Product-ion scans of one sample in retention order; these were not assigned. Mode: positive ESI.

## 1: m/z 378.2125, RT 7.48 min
  Peak m/z norm. int.
---------------------
   97.1154        225
   99.0644        364
  113.0998        215
  115.1342        293
  123.1186        134
  137.1761         78
  141.1237        119
  157.1868        260
  203.1895         75
  248.2372        280
  318.2486        286
  319.2648         82
  321.1842        306
  322.0718        999
  332.3630         81
  343.3113        128
  360.2661        598
  361.2990        844

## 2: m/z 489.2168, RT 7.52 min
  Peak m/z norm. int.
---------------------
  377.0937        529
  433.1421        999
  433.7510         23
  471.4008         22

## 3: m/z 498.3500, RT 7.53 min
  Peak m/z norm. int.
---------------------
  104.1069        402
  105.1101        115
  184.0735        999
  185.0771        334
  186.0778        185
  479.3325         69
  480.3350         92
  498.3457        326

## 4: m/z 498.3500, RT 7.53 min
  Peak m/z norm. int.
---------------------
  184.2196        346
  185.1186        115
  186.1286         25
  479.4409        999
  480.2226        372

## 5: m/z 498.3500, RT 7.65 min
  Peak m/z norm. int.
---------------------
  104.1069        478
  105.1102        144
  184.0736        999
  185.0772        397
  186.0780        300
  315.2798         26
  480.3360        120
  498.3463        282

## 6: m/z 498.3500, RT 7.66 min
  Peak m/z norm. int.
---------------------
  104.1065         75
  105.1182         35
  184.0701        255
  185.0749        110
  186.0425         52
  478.4372         51
  479.4218        596
  480.3755        999

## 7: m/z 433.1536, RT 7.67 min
  Peak m/z norm. int.
---------------------
  159.0926         37
  215.1530        114
  223.1541         65
  245.0851         76
  271.1995         96
  279.0903        266
  321.0349        250
  335.1742        754
  377.1046        999
  415.4171        108
  416.3575         31

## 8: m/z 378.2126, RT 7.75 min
  Peak m/z norm. int.
---------------------
   84.9756         87
   96.9337        235
   99.1221        337
  101.1223        154
  111.1265        146
  113.0896        209
  115.1515        169
  141.0496        225
  157.1361        246
  248.3112        121
  290.3146         92
  321.2302        129
  322.1302        170
  327.3489         93
  342.3638        147
  343.2955        218
  360.2883        610
  361.2635        999

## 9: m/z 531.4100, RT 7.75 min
  Peak m/z norm. int.
---------------------
  104.1069        490
  105.1101        136
  184.0735        999
  185.0771        349
  186.0778        239
  512.3915         51
  513.3950        158

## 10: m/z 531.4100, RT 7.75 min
  Peak m/z norm. int.
---------------------
  184.0444        318
  185.0212        105
  186.0432         40
  511.5684         49
  512.4274        964
  513.3888        999

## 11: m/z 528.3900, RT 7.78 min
  Peak m/z norm. int.
---------------------
  104.1069        423
  184.0735        999
  258.1107         24
  510.3832        120
  528.3936        382

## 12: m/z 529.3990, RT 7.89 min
  Peak m/z norm. int.
---------------------
  104.1068        398
  105.1101         89
  184.0734        999
  185.0772        210
  347.3381         21
  512.3925        111

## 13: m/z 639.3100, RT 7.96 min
  Peak m/z norm. int.
---------------------
  337.0247         32
  338.0273         29
  339.0296         23
  393.0865         46
  394.0899         81
  395.0923         68
  470.1216         21
  471.1230         31
  526.1843        155
  527.1870        314
  582.2470        245
  583.2499        999
  639.3126        143

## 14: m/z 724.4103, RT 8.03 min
  Peak m/z norm. int.
---------------------
  479.9081        169
  517.4553        156
  531.4474        229
  551.4854        153
  622.2151        149
  636.3810        188
  648.5309        156
  650.4026        275
  663.3362        220
  664.2682        328
  665.4609        162
  666.5054        421
  689.4847        297
  690.5579        154
  694.5333        166
  706.6005        583
  707.4778        999
  716.0139        453

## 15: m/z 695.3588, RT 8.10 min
  Peak m/z norm. int.
---------------------
  249.1107        256
  250.9761        206
  307.1024        232
  309.1351        223
  325.2172        208
  351.1931        355
  379.2867        273
  381.1150        240
  391.2930        335
  521.4053        315
  565.3851        382
  607.3784        306
  635.4348        526
  637.4641        513
  665.0107        310
  676.4591        235
  677.4018        999
  678.4870        478

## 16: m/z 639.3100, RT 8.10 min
  Peak m/z norm. int.
---------------------
  337.0238         22
  338.0275         28
  339.0287         25
  393.0861         45
  394.0900         66
  395.0920         67
  470.1214         22
  471.1253         26
  526.1840        146
  527.1869        316
  582.2463        218
  583.2495        999
  639.3119        151

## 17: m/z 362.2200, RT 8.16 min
  Peak m/z norm. int.
---------------------
   97.1214        142
  101.1008        115
  109.1225         50
  112.9786        127
  115.1311         73
  133.1389         34
  137.1559         37
  141.0373         50
  157.1668        110
  181.0871         35
  285.1729         40
  287.0965         37
  302.0342         60
  317.3332         47
  327.2295         77
  343.2196         53
  344.3394        352
  345.1866        999

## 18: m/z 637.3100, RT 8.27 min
  Peak m/z norm. int.
---------------------
  337.0244         23
  393.0866         84
  525.1805        246
  581.2427        999
  637.3055        259

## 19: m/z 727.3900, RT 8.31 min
  Peak m/z norm. int.
---------------------
  123.0417        270
  137.0571        126
  179.0675         72
  181.0851         78
  195.0994        114
  209.0796         67
  223.0943        103
  237.1093        103
  239.0892         65
  251.1254         80
  323.1496         85
  353.1904         70
  367.1748         70
  369.1830        135
  381.1888        111
  613.2696        419
  669.3322        999
  727.3813        493

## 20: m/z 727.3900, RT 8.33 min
  Peak m/z norm. int.
---------------------
  293.1680         35
  309.1553         40
  365.1415         39
  367.1541         49
  395.2990         46
  411.3313         34
  467.3719         32
  483.3022         46
  539.4058         45
  597.2672        163
  629.4177         40
  639.3695         60
  651.5518         34
  667.3501         69
  669.3824        999
  692.6289         52
  709.5244        170
  710.4927         37

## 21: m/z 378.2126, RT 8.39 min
  Peak m/z norm. int.
---------------------
   97.0645         53
   98.9748         33
   99.0439         82
  113.0586         25
  115.0753         35
  141.0914         27
  142.0986         31
  318.2105        999
  319.1945        442
  336.2212        259
  337.2062         30

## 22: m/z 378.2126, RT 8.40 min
  Peak m/z norm. int.
---------------------
   95.1167         40
   99.0515        201
  101.1194        113
  111.0471         60
  113.0227        139
  123.1311         83
  139.1819         69
  141.0779         80
  155.1349         39
  157.0933        148
  195.1050         70
  248.1458        122
  318.2383        570
  319.1733        999
  320.2732         47
  343.2719         72
  360.2790        291
  361.2497        340

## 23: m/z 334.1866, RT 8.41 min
  Peak m/z norm. int.
---------------------
  101.1160        278
  109.1394        109
  113.1082        176
  115.0353        137
  123.1368         59
  141.1501        163
  153.1244         73
  155.1658         55
  157.1971        148
  167.0726        109
  169.1558        270
  171.0990        183
  215.2241        138
  274.2391         71
  298.2566        113
  299.2441         71
  316.3389        566
  317.2308        999

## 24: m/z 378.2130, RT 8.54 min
  Peak m/z norm. int.
---------------------
   95.1192         24
   97.1241         35
   99.1002         37
  111.0992         32
  113.0707         49
  115.0893         48
  123.1039         23
  141.0029         37
  157.0259         48
  248.2077         41
  318.3330         41
  319.2009        999
  320.2284         75
  337.2093         23
  343.1555         30
  360.3124        128
  361.2449         77

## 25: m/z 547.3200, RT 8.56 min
  Peak m/z norm. int.
---------------------
  415.3565         89
  417.3310         85
  431.4206         26
  433.3551        260
  459.3298         62
  473.4211         26
  485.5162         26
  487.2690        178
  488.3814         62
  489.3422         80
  493.4855         44
  501.4709         26
  503.3547         68
  511.4525        115
  512.3142         59
  528.5972        100
  529.4828        999
  530.3865        195

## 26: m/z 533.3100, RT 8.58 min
  Peak m/z norm. int.
---------------------
  319.2647         47
  343.2263         59
  403.2427        125
  417.3840         54
  433.3048         53
  435.2928         55
  445.3680         95
  471.3481         49
  473.2643        210
  473.9972         70
  475.2013        138
  487.3425         78
  489.3279         59
  497.3834        188
  498.2906         74
  515.3367        999
  516.2426        155
  524.6549        285

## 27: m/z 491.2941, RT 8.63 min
  Peak m/z norm. int.
---------------------
  211.0762        225
  239.1216        145
  303.2257        103
  347.3050         67
  361.2853         63
  391.2634         65
  403.3203        141
  429.2755         51
  431.3150        432
  433.2604        103
  447.4758         52
  449.2600        108
  455.3565        126
  456.2061        104
  472.6511        224
  473.4133        999
  474.2469        225
  482.9975         65

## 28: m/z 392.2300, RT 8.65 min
  Peak m/z norm. int.
---------------------
   99.0972        128
  109.1492         82
  111.1055         81
  113.1425        169
  115.1390         87
  123.1606        126
  149.0423        174
  157.1004        163
  195.2353         85
  279.2629        183
  280.2609        170
  330.2753         84
  332.3928        158
  356.3733         83
  357.1981        312
  373.3712        191
  374.2964        999
  375.2170        673

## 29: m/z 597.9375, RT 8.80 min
  Peak m/z norm. int.
---------------------
  104.1069        999
  123.0414        311
  133.0868        283
  145.1716        167
  231.7365        175
  285.8694        190
  293.1340        192
  300.2066        251
  318.2164        292
  393.0792        202
  406.8843        180
  455.1410        397
  478.8604        298
  506.2931        239
  526.1402        171
  547.1401        184
  557.2338        171
  594.9142        192

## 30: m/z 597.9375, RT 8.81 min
  Peak m/z norm. int.
---------------------
  281.2786         80
  295.1382         59
  351.3080         60
  353.2460         77
  404.3410         85
  455.1313        152
  465.3077         77
  467.4001        133
  509.3759        100
  537.8207        999
  538.6806        121
  539.3690         69
  561.5012         77
  562.3940         72
  563.5382         55
  579.4844        440
  580.4771        234
  581.4765        761

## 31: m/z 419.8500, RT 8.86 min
  Peak m/z norm. int.
---------------------
  113.1225         87
  123.1023        124
  157.0328        102
  305.2353         54
  331.2153         72
  345.2731         99
  359.3943         96
  360.3117         79
  361.9685        160
  363.3008         89
  373.4109         98
  383.3453        136
  384.4060        132
  385.2193        111
  391.4482        102
  401.3354        999
  402.3890        686
  403.3058        422

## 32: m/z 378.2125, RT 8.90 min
  Peak m/z norm. int.
---------------------
   99.0633        999
  101.1014        288
  111.1181        222
  113.0749        448
  115.1532        558
  123.0861        429
  124.9792        155
  131.1280        169
  141.0683        363
  142.1860        192
  157.0468        635
  231.0530        224
  248.1416        424
  318.2662        305
  319.2901        198
  343.2334        194
  360.3105        989
  361.2478        702

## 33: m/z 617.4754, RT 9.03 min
  Peak m/z norm. int.
---------------------
  337.2713        999
  339.3165        402
  384.9712         63
  487.2905         62
  557.3328         92
  598.6952         58
  599.5455        208
  600.4435         90

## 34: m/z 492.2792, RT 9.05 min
  Peak m/z norm. int.
---------------------
  113.0574         71
  115.1128         53
  123.1107        126
  137.0794         55
  157.1283        137
  239.2074        130
  362.3298        212
  403.1650         60
  404.2094         71
  432.2266        300
  434.3848         63
  447.5136         59
  456.3238         59
  457.2484        173
  473.4368        231
  474.4893        999
  475.3301        401
  483.5701        143

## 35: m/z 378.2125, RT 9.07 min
  Peak m/z norm. int.
---------------------
   97.1240        331
   99.1111        402
  101.1181        166
  111.1194        177
  113.0303        254
  115.0590        424
  123.1528        227
  141.0970        205
  155.1815        109
  157.1181        226
  171.1824         94
  195.2195        126
  248.1643        289
  318.2466        201
  327.2748         89
  343.1551        155
  360.2199        999
  361.2440        597

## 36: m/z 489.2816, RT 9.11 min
  Peak m/z norm. int.
---------------------
  146.9639         52
  341.3250         41
  342.3675         84
  357.2310         45
  359.2206         66
  377.2900         33
  401.1593        158
  429.2245        137
  431.1495         87
  433.2799         56
  443.2047         51
  444.2301         42
  445.2382         94
  453.3872        122
  454.2620         50
  471.2971        999
  472.2504        266
  480.7575        325

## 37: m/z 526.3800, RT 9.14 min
  Peak m/z norm. int.
---------------------
  184.0819        275
  185.0754        104
  186.0976         50
  506.4182         40
  507.4521        739
  508.4047        999

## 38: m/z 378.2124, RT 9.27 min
  Peak m/z norm. int.
---------------------
   95.1332        223
   99.0426        957
  111.1521        692
  113.0399        801
  115.0494        876
  123.1380        542
  131.0697        231
  141.1689        411
  157.1088        670
  159.0330        221
  195.2215        257
  231.2097        341
  248.1126        804
  318.2754        382
  336.1874        296
  343.0078        636
  361.2855        999
  369.8828        307

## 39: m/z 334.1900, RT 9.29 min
  Peak m/z norm. int.
---------------------
   97.1284        167
  101.0625        229
  109.1182        263
  113.0768        269
  115.0887        325
  123.1485        116
  149.1619        192
  151.1619        110
  157.1328        128
  167.1904        107
  169.1099        162
  171.2020        300
  215.2111        326
  274.2191        128
  299.2446        249
  306.3466        122
  316.2280        778
  317.1707        999

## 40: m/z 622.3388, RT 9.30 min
  Peak m/z norm. int.
---------------------
  184.0965         35
  459.2275         42
  481.4656        113
  491.5433         34
  492.3631         85
  503.1639        107
  506.4443        105
  546.4120         48
  561.3656         52
  562.3115        999
  563.2594        150
  564.3448         62
  587.2906         65
  603.4921        151
  604.4285        713
  605.3596        235
  613.1174         82
  614.0113        105

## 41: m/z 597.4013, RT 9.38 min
  Peak m/z norm. int.
---------------------
  219.1395        999
  467.3100         23
  523.6952         25
  524.4205         33
  537.2922         23
  578.9995         57
  579.7703        145
  580.3975        167

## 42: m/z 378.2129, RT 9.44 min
  Peak m/z norm. int.
---------------------
   97.0455        299
   99.0607        476
  101.0929        224
  111.0874        179
  113.1012        328
  115.0225        354
  123.1221        277
  125.0871        155
  131.1310        114
  137.1721        120
  141.1392        292
  157.0696        361
  248.1464        238
  290.2491        190
  318.3125        156
  343.2555        181
  360.3693        999
  361.2859        666

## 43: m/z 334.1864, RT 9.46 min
  Peak m/z norm. int.
---------------------
   95.1315        116
   97.0842        283
   99.0992        171
  101.0659        220
  109.1401        181
  111.0784        108
  113.0859        104
  123.0889        119
  149.0936        118
  155.2015         82
  157.1344        139
  167.0875        151
  169.0270        227
  171.1384        205
  215.1362        131
  298.2630         88
  316.1873        489
  317.2306        999

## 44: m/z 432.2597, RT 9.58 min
  Peak m/z norm. int.
---------------------
  275.2220         33
  289.2675         31
  303.2938         36
  319.2661         34
  321.0728         50
  333.3014         35
  345.3391         40
  359.3507         32
  373.2347         84
  375.3506         61
  387.4140         59
  389.3821         59
  391.4034         29
  397.3055         72
  398.3762         65
  405.4842         51
  415.3317        999
  416.2776        384

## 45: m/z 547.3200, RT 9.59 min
  Peak m/z norm. int.
---------------------
  309.2509         56
  417.1772        185
  433.3087         51
  447.2387         52
  459.1235        129
  471.3205         64
  473.2712         45
  485.3885         56
  487.2696        359
  488.3762         86
  489.2961        133
  501.3571         55
  503.3924         75
  511.4074        110
  512.3842         95
  528.4685        203
  529.4485        999
  530.4327        243

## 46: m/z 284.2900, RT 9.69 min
  Peak m/z norm. int.
---------------------
  114.0976         24
  136.1159         24
  149.1292         21
  150.1783         33
  164.1964         22
  170.1718         24
  199.2283         29
  227.2454         34
  248.2806        577
  249.2689        276
  266.3011        999
  267.2870        509

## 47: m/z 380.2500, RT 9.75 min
  Peak m/z norm. int.
---------------------
   98.9751         19
  320.2263        216
  321.2100        131
  322.2153          5
  338.2371         92
  339.2212         14
  380.2474        999

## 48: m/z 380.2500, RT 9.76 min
  Peak m/z norm. int.
---------------------
   99.1061          5
  157.1983          7
  210.2106          5
  264.3165          5
  268.2024          6
  291.3256          6
  292.1585         10
  320.2139         83
  321.2156        238
  322.2078          8
  324.2399          9
  338.2680          9
  339.2071         36
  344.3790         10
  345.2147          8
  362.2641         83
  363.2469         39
  380.2493        999

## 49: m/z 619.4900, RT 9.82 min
  Peak m/z norm. int.
---------------------
  337.2989         41
  339.2727        999
  386.9416         60
  601.5507         43

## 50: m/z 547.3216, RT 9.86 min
  Peak m/z norm. int.
---------------------
  321.1068         57
  417.2654        224
  433.3659         91
  443.3263         75
  459.3551        110
  471.3419         61
  473.4048         74
  485.5586         77
  486.7174         70
  487.3431        332
  488.4166         74
  489.3188        107
  503.3887         89
  511.4924        113
  512.4528         80
  528.4818        222
  529.4486        999
  530.3388        348

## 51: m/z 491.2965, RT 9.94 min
  Peak m/z norm. int.
---------------------
  321.2071         58
  349.3015         42
  361.2983         69
  377.3028         86
  391.3138         82
  403.2762        203
  417.2819         56
  429.3202         48
  431.2744        245
  433.2144        154
  445.4339         70
  447.3424         84
  455.4711        104
  456.3394         65
  472.6997        156
  473.4274        999
  474.2674        231
  482.8477         85

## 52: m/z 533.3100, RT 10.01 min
  Peak m/z norm. int.
---------------------
  104.1068        122
  133.0855         40
  279.2326        125
  288.9101         66
  300.9106         56
  304.9050         96
  317.9123         46
  322.9140         51
  347.9233        148
  415.8594        159
  431.8545         55
  473.2990        232
  473.8811         52
  474.3040        184
  474.8722        999
  492.8816        150
  497.4391        108
  515.4471        176

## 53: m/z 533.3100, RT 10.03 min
  Peak m/z norm. int.
---------------------
  279.1859         56
  343.1827         54
  363.1683         55
  403.1139        199
  415.9204         84
  419.3164         45
  445.4241         74
  473.2555        317
  474.1832        203
  475.1199        170
  487.5739         51
  489.3143         76
  497.4022        191
  498.2770         84
  514.5833        116
  515.4162        999
  516.3051        185
  524.8687        304

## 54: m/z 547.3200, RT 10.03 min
  Peak m/z norm. int.
---------------------
   95.0852        748
   97.0652        905
   99.0437        620
  104.1069        924
  113.0593        663
  123.0423        806
  123.0807        803
  133.0861        785
  137.1312        548
  182.8809        477
  253.1399        551
  401.4257        579
  457.9915        526
  476.3197        537
  487.4178        607
  488.2874        999
  528.4003        692
  528.5133        670

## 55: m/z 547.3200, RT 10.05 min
  Peak m/z norm. int.
---------------------
  309.2258         47
  417.2610        132
  447.3794         74
  459.1958        103
  471.3172         47
  473.3021         74
  485.4067         56
  487.2693        257
  488.4124         57
  489.3027         91
  501.4470         87
  503.1792        107
  511.4697         94
  512.3146        119
  528.5025        284
  529.4285        999
  530.3044        431
  538.6244         49

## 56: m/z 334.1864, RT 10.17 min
  Peak m/z norm. int.
---------------------
   99.0208        239
  101.0724        224
  109.1345        188
  113.0377        212
  115.0281        200
  137.1099        120
  141.0990        144
  149.0733        195
  157.1799        229
  167.1283        189
  169.1666        244
  171.1118        283
  204.0926        117
  215.1815        134
  274.1673        134
  299.2423        219
  316.1738        718
  317.2459        999

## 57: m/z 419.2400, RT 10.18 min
  Peak m/z norm. int.
---------------------
  275.2526         72
  293.2423         58
  302.2895         80
  303.3020         76
  305.1980         54
  319.3148         59
  321.2939         60
  331.3198        140
  345.2856         73
  359.2052        170
  360.9330        287
  363.1969        144
  373.1805         80
  375.3499         69
  383.3360        100
  400.6656         74
  401.3716        999
  402.3517        296

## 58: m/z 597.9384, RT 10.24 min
  Peak m/z norm. int.
---------------------
  311.3051         67
  319.0023         62
  337.2339         63
  351.4030         86
  353.2250        137
  367.2633         62
  409.2194         66
  411.2679         62
  425.3417         69
  467.3348        143
  468.2699         66
  509.5204         80
  536.6258         69
  537.8787        999
  539.1959        118
  579.5106        407
  580.5046        340
  581.4883        785

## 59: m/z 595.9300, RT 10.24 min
  Peak m/z norm. int.
---------------------
  123.0415        999
  123.0801        446
  133.0852        530
  209.0783        500
  237.1117        592
  251.1256        556
  262.9597        380
  262.9786        376
  358.0364        544
  358.9121        401
  457.3483        692
  486.8127        473
  492.7542        399
  508.2025        515
  573.9832        431

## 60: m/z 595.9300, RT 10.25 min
  Peak m/z norm. int.
---------------------
  535.8621        999
  536.4635         28
  537.2861         37
  538.2489         22
  577.5011        111
  578.4350         45
  579.5142         21

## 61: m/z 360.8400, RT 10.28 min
  Peak m/z norm. int.
---------------------
  123.0978         50
  151.1601         61
  177.1941         84
  183.1280         67
  191.0951         69
  259.2849         93
  261.1732         98
  285.2233         62
  301.1303        228
  303.0662         95
  305.2358         60
  315.2214        137
  317.2478         68
  319.1146         72
  325.2763        103
  342.2825        138
  343.2386        999
  344.2622        259

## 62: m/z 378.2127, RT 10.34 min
  Peak m/z norm. int.
---------------------
   97.0737        631
  101.0182        415
  111.1048        212
  113.1204        414
  115.1399        565
  123.0560        569
  131.1082        168
  137.1587        169
  141.0940        324
  142.1681        167
  157.1560        380
  248.1166        504
  262.2048        157
  304.0794        148
  318.2366        284
  343.2143        334
  360.3307        999
  361.2217        894

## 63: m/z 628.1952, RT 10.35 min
  Peak m/z norm. int.
---------------------
  223.1065        307
  355.2271         69
  371.1570        471
  383.2750         65
  415.3613         85
  445.2750        207
  497.3616        102
  498.3626         95
  539.3214         73
  567.5900        126
  570.3116         89
  592.1641         67
  593.2497        358
  609.4860        126
  610.5761        422
  611.4931        999
  619.0883         83
  619.9691         66

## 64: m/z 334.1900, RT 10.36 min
  Peak m/z norm. int.
---------------------
   99.1091        168
  101.1301        311
  109.1247        141
  113.1167        337
  115.1056        269
  127.1242         78
  131.0554        104
  156.9937        222
  167.1050        186
  169.1498        243
  203.8191        150
  215.1611        171
  224.8563         83
  267.3051        108
  274.2164        244
  299.2418        293
  316.3559        672
  317.2757        999

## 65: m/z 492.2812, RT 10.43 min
  Peak m/z norm. int.
---------------------
  111.0122         62
  113.1107         78
  123.0929         71
  125.0998         45
  157.0592         78
  248.2031         44
  338.3090        193
  362.2432        171
  404.3342         57
  418.3152         46
  432.3665        133
  447.3878         43
  456.3058         39
  457.2373        123
  473.5629        200
  474.3764        999
  475.2288        365
  483.8369         53

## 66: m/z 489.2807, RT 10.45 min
  Peak m/z norm. int.
---------------------
  223.1213        100
  357.1828         89
  359.1481        144
  377.1334        105
  401.0519        404
  427.3240         89
  428.4443         98
  429.2688        234
  431.2781         91
  443.3783         92
  445.1895        309
  446.2605        209
  453.3860        131
  454.3055         88
  456.3762        137
  471.4311        999
  472.3838        341
  480.7620        589

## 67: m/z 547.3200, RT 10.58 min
  Peak m/z norm. int.
---------------------
  417.3694        288
  433.3000         68
  443.3722         94
  447.3442         86
  459.3432        120
  471.3015         94
  485.3422         73
  487.3678        260
  489.4014        222
  501.3870         92
  503.3129        138
  510.8805         89
  511.5491        146
  512.3251        151
  528.6364        418
  529.4675        999
  530.3546        556
  538.3503         79

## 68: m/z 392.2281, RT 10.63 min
  Peak m/z norm. int.
---------------------
   99.0538        241
  109.1409        111
  113.0613        306
  123.1402        124
  149.0075        356
  150.0079        215
  157.0973        225
  262.2265        131
  279.2371        143
  280.1696        256
  332.2425        163
  341.2697        110
  356.3855        105
  357.2002        272
  373.6595        212
  374.3500        782
  375.2278        999
  384.3310        121

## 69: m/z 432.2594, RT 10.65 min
  Peak m/z norm. int.
---------------------
  127.1384         36
  303.3373         46
  311.3044         44
  312.3779         50
  319.2413         51
  321.0179         56
  322.9521         33
  333.2457         42
  345.2354         34
  371.2558         47
  373.2158         89
  375.2640         78
  387.4128         56
  397.4334         58
  398.2546         89
  405.4309         38
  415.2864        999
  416.2510        639

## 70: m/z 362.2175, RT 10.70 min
  Peak m/z norm. int.
---------------------
   97.1365        128
   99.0682        231
  101.0872        112
  113.1115        222
  115.1401         83
  123.1462        133
  141.1514         67
  157.1201        147
  232.2173         48
  285.2269         49
  302.1860         90
  306.1585         67
  311.2385         48
  326.2511         52
  327.2449         77
  344.4193        364
  345.2164        999
  362.2152        915

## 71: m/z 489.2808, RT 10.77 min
  Peak m/z norm. int.
---------------------
  299.1999         58
  335.2597         92
  357.1093         64
  359.0903        150
  377.2263         99
  401.0648        306
  404.8889         60
  415.2885         78
  429.2317        215
  431.4207        118
  443.2791         92
  445.3155        119
  453.2855        121
  454.0708         98
  470.4589        202
  471.3244        999
  472.2499        644
  480.6682        626

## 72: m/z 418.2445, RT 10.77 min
  Peak m/z norm. int.
---------------------
   95.0858         32
  109.1011         43
  113.0592         34
  123.0804         33
  233.9971         20
  263.9025         24
  335.8315         28
  336.2395         20
  360.8394        999
  401.1932         22
  401.3082         29

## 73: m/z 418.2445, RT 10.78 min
  Peak m/z norm. int.
---------------------
  123.1268         91
  233.1036         74
  265.2043         67
  275.0230        102
  293.2975         76
  307.3217         72
  321.3204         71
  331.1910         95
  359.2148        165
  360.3323         65
  361.0892        142
  363.2220        191
  373.3230        107
  383.3051        117
  384.2505         65
  401.2690        999
  402.1681        388
  410.8045         65

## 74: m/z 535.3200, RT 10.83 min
  Peak m/z norm. int.
---------------------
   97.0644         32
   99.0437         20
  115.0753         20
  261.9059         22
  302.9083        103
  304.9040         73
  320.9196        117
  322.9143         78
  358.8446         73
  416.8570         27
  417.8576        456
  433.8517        102
  434.8604         50
  451.8630         73
  475.8751        106
  476.8704        999
  498.4394         23
  516.4455         32

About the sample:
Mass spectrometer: LTQ Velos ETD
Method: LC-MS/MS lipidomics, positive mode
Run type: pooled QC
Title: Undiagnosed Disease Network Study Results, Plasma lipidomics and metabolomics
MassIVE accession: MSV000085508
